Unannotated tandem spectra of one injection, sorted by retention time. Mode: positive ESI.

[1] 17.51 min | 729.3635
67.9166	6
271.1301	5
331.1504	6
359.1837	10
403.2083	86
451.1748	20
452.1835	67
453.1904	100
523.2322	59
531.0235	5
572.2057	22
573.2131	35
612.5875	5
729.3696	15

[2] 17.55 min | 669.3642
111.0414	3
155.0670	2
227.1262	6
271.1509	7
299.1833	3
343.1652	3
343.2074	97
391.1751	23
392.1822	56
393.1899	100
463.2320	85
512.2063	26
513.2140	45
669.3619	25

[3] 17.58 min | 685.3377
67.9151	9
227.1037	9
243.0975	6
315.1544	6
359.1810	85
407.1479	28
408.1562	65
409.1636	100
479.2057	71
527.0433	7
528.1790	36
529.1837	38
685.3389	14

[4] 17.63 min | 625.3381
155.0674	5
183.0984	7
255.1571	9
299.1813	72
304.1296	8
305.1392	8
347.1480	26
348.1559	47
349.1639	100
393.1719	5
419.2055	99
468.1805	32
469.1875	44
625.3394	41

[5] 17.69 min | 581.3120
211.1306	5
255.1561	26
260.1039	15
261.1111	31
303.1223	17
304.1304	35
305.1378	62
343.1883	20
349.1472	12
375.1797	100
393.1718	24
424.1544	28
425.1619	45
581.3124	69

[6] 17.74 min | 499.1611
124.9910	10
143.0011	61
161.0116	30
185.0114	100
203.0222	20
233.0474	22
251.0577	44
259.0626	60
277.0737	70
295.0848	20
365.0891	42
453.1561	82
471.1671	92
499.1640	49

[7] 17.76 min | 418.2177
119.0853	100
120.0886	90
121.0918	23
122.0954	5

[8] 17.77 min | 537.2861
122.0809	6
183.0985	5
211.1298	15
259.0960	22
260.1039	29
261.1120	100
299.1632	14
331.1536	66
349.1463	35
380.1282	22
381.1360	37
537.2863	58

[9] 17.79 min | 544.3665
57.0704	5
74.0967	100
103.0212	3
121.0315	14
139.0419	4
205.1248	10
217.1613	14
221.1191	4
233.1560	3
239.1302	17
277.1828	5
353.1819	3
359.1524	4
471.2794	47

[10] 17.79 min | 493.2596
67.0547	4
167.1039	3
192.9953	5
215.0702	10
216.0787	17
217.0859	48
287.1273	48
293.9559	3
299.1637	76
336.1021	16
337.1098	39
348.1429	9
349.1456	52
493.2597	100

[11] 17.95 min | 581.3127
67.9220	5
152.8124	4
243.8902	4
255.1556	7
299.1817	31
304.1301	6
305.1381	8
348.1554	5
349.1663	26
356.4041	3
375.1316	4
375.1791	100
425.1626	7
581.3184	5

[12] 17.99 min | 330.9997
98.9841	100
100.9882	2
174.9915	5
176.9884	10

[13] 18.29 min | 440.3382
57.0703	4
62.0605	14
71.0858	4
77.0057	3
89.0597	2
95.0854	2
121.0313	2
155.0098	5
233.1566	3
268.2622	7
299.2567	100
339.2187	3
395.2805	11

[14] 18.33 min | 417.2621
67.9239	3
183.0988	4
255.1552	35
304.1293	25
305.1376	100
308.8383	3
333.0751	26
417.2622	78

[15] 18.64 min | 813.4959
67.9187	2
67.9221	4
184.0723	31
185.0772	7
199.0934	2
271.1526	3
535.3028	2
563.3375	10
579.3322	2
598.2919	2
607.3639	100
656.3395	35
657.3453	57
813.4946	25

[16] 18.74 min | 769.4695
189.1244	2
199.0936	3
255.1559	2
271.1500	8
315.1773	2
491.2746	2
519.3123	4
563.3373	100
612.3130	27
613.3204	64
674.8498	2
769.4709	33

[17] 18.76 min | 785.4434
66.9804	6
66.9839	6
184.0725	14
243.0984	4
271.1269	4
331.1503	5
447.2343	5
535.2839	7
551.2777	4
579.3112	100
628.2856	43
629.2922	72
764.9462	4
785.4399	25

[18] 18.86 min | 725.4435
111.0417	4
227.1239	2
271.1505	5
315.1769	5
403.2301	2
475.2834	7
519.3119	100
568.2862	34
569.2943	65
725.4442	40

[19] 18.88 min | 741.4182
67.9873	3
199.0722	2
200.2183	2
254.1967	3
287.1220	3
315.1550	3
403.2060	3
491.2597	9
507.2514	5
535.2858	100
584.1752	3
584.2607	41
585.2682	64
741.4188	31

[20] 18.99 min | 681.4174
111.0417	4
155.0677	4
183.0987	4
199.0943	4
227.1250	3
271.1507	7
287.1459	3
315.1771	4
431.2607	4
475.2858	100
524.2605	32
525.2680	64
681.4188	57

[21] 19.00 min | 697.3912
67.9184	3
127.0149	3
227.1042	2
243.0988	4
271.1281	4
359.1804	5
425.2197	2
447.2377	3
463.2318	3
491.2599	100
540.2340	32
541.1663	3
541.2420	61
697.3919	42

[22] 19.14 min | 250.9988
55.0184	2
57.0340	2
59.0497	24
89.0597	4
98.9841	100
107.0852	2
117.0908	3
133.0642	8
174.9910	4
191.1418	3

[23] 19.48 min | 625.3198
115.0865	5
192.9956	7
213.0551	6
227.1074	3
228.1145	3
263.0376	7
299.1633	24
347.1306	13
348.1376	17
349.1459	100
419.1877	50
468.1623	19
469.1707	32
625.3205	33

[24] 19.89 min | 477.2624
57.9552	4
67.9158	8
124.9846	4
164.0197	5
237.1745	5
271.1282	31
320.1041	22
321.1107	41
388.8937	5
477.2631	100

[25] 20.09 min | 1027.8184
115.0863	100
288.0360	4
319.2723	5
337.2834	56
338.2662	6
351.2992	23
355.2939	38
357.3104	4
369.3099	14
373.3028	5
597.5166	38
624.4360	4
783.9808	4
800.0953	4

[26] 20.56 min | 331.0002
76.0396	10
98.9841	100
100.9883	2
174.9912	5
176.9882	9

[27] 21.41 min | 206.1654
57.0703	6
58.0737	3
149.0226	33
150.0260	66
191.1421	100
206.1661	9

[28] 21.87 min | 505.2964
66.0996	2
112.0130	2
121.0279	3
151.9201	2
192.9944	4
195.0977	2
202.0278	2
227.1056	3
299.1611	54
348.1369	28
349.1454	67
407.1643	2
505.2940	100

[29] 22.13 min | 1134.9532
115.0864	100
208.7985	4
250.2498	5
319.2729	7
337.2822	37
338.2677	7
351.2980	9
355.2945	20
369.3084	9
390.8969	4
593.0933	4
597.5145	31
642.9798	4
690.1483	5

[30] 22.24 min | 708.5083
57.0704	2
89.0597	4
439.2034	10
495.2639	88
551.3265	100
607.3889	47
663.4486	12

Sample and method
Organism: Maribacter dokdonensis
MS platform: Q Exactive Plus
Preparation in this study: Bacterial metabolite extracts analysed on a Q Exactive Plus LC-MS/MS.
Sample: material: bacterial metabolite extract; setting: Wadden Sea isolate
Dataset: microbeMASST submission MPI Bremen
Keywords: Bacteria, Metabolite extract
